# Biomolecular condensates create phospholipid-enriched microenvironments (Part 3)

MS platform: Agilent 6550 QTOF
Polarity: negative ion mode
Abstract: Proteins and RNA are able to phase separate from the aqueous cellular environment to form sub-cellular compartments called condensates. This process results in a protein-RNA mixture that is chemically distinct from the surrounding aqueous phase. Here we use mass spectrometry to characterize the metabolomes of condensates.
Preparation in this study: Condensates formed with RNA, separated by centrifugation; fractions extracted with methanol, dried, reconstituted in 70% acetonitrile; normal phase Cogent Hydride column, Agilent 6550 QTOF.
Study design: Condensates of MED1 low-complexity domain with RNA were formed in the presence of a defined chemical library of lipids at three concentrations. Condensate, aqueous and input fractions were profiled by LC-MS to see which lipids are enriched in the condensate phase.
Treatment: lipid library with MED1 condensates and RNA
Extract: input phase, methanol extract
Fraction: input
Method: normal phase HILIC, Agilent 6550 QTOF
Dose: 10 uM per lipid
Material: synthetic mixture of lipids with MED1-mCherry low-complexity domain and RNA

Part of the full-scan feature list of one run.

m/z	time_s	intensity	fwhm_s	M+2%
68.996	262	6.3e4	411	-
294.091	269	6.6e4	317	-
292.087	274	4.1e6	317	-
247.093	274	9.1e4	317	-
291.086	279	2.4e7	324	-
273.073	281	7.7e4	320	-
152.987	333	4.1e5	22	-
289.278	333	4.7e4	6	-
289.278	348	4.7e4	15	-
112.938	349	6.5e4	78	-
138.985	366	5.8e4	132	-
292.156	381	2.1e5	20	-
144.995	381	5.5e4	216	-
621.129	412	4.7e4	209	-
292.156	417	2.2e5	10	-
389.049	419	6.9e4	76	-
335.048	428	1.2e6	18	2
315.041	429	3.4e5	67	-
161.021	429	2.7e5	19	-
147.030	442	6.8e4	12	-
171.067	450	3.6e5	14	-
919.227	451	5.0e4	103	-
351.050	455	1.8e5	111	-
369.060	456	1.4e5	115	-
187.063	460	5.5e4	17	-
333.039	462	4.9e4	117	-
187.097	471	4.7e4	10	-
191.056	472	8.0e4	11	-
173.046	473	6.1e4	11	-
192.088	475	3.6e5	10	-
193.087	475	5.4e4	97	-
205.072	477	7.1e4	22	-
117.020	478	1.3e5	9	-
389.005	481	2.3e5	16	-
313.065	483	1.8e5	131	-
174.041	484	6.2e5	13	-
171.067	487	5.5e5	32	-
160.026	488	8.2e5	14	-
127.076	488	6.1e4	31	-
116.035	488	5.6e4	16	-
191.056	491	1.3e5	10	-
133.015	493	4.1e6	12	1
236.989	493	4.1e5	14	6
115.004	493	1.7e5	12	-
235.992	493	1.1e5	14	-
227.202	493	7.1e4	290	-
314.966	494	6.1e4	12	-
255.233	497	2.3e5	324	-
147.030	499	5.9e4	9	-
88.988	500	3.4e5	12	-
272.089	500	2.7e5	17	-
288.950	500	1.5e5	13	11
379.252	500	4.8e4	106	-
284.268	500	4.8e4	321	-
241.109	501	5.7e4	259	-
319.115	502	3.2e5	15	-
176.057	503	1.5e5	12	-
190.036	504	1.3e6	7	2
172.026	504	5.2e4	8	-
117.020	507	1.1e5	36	-
370.055	509	5.7e4	10	-
288.003	509	5.2e4	10	-
467.027	510	4.9e4	15	24
389.051	511	2.9e6	13	6
792.575	511	8.1e4	13	13
98.957	512	1.3e5	20	-
174.938	513	2.1e6	19	-
176.935	513	1.6e5	20	-
194.926	513	1.2e5	11	-
269.248	513	5.2e4	276	-
196.977	513	4.8e4	8	-
96.960	514	3.3e6	20	-
233.155	514	2.0e5	189	-
175.937	514	1.2e5	20	-
417.072	514	4.7e4	140	-
1033.988	515	4.0e5	119	-
329.030	515	1.0e5	11	-
178.072	516	1.9e5	12	-
283.264	517	2.1e5	325	-
231.062	517	7.0e4	12	-
270.925	517	6.8e4	18	21
59.014	518	1.7e6	257	-
292.945	518	1.3e5	95	-
239.129	518	6.4e4	138	-
438.013	522	5.6e4	12	-
360.036	523	2.5e6	11	6
361.994	525	1.5e5	12	-
525.142	525	4.9e4	9	-
262.069	526	1.1e7	13	2
218.078	526	3.9e5	14	-
322.034	526	8.4e4	15	-
187.072	526	7.1e4	16	-
441.249	526	5.9e4	10	-
718.396	527	9.9e4	14	12
340.045	527	9.6e4	15	-
680.451	528	5.1e5	11	9
455.756	530	5.6e4	14	-
115.921	530	1.2e5	176	-
130.945	530	8.0e4	171	-
132.031	531	6.0e5	13	-
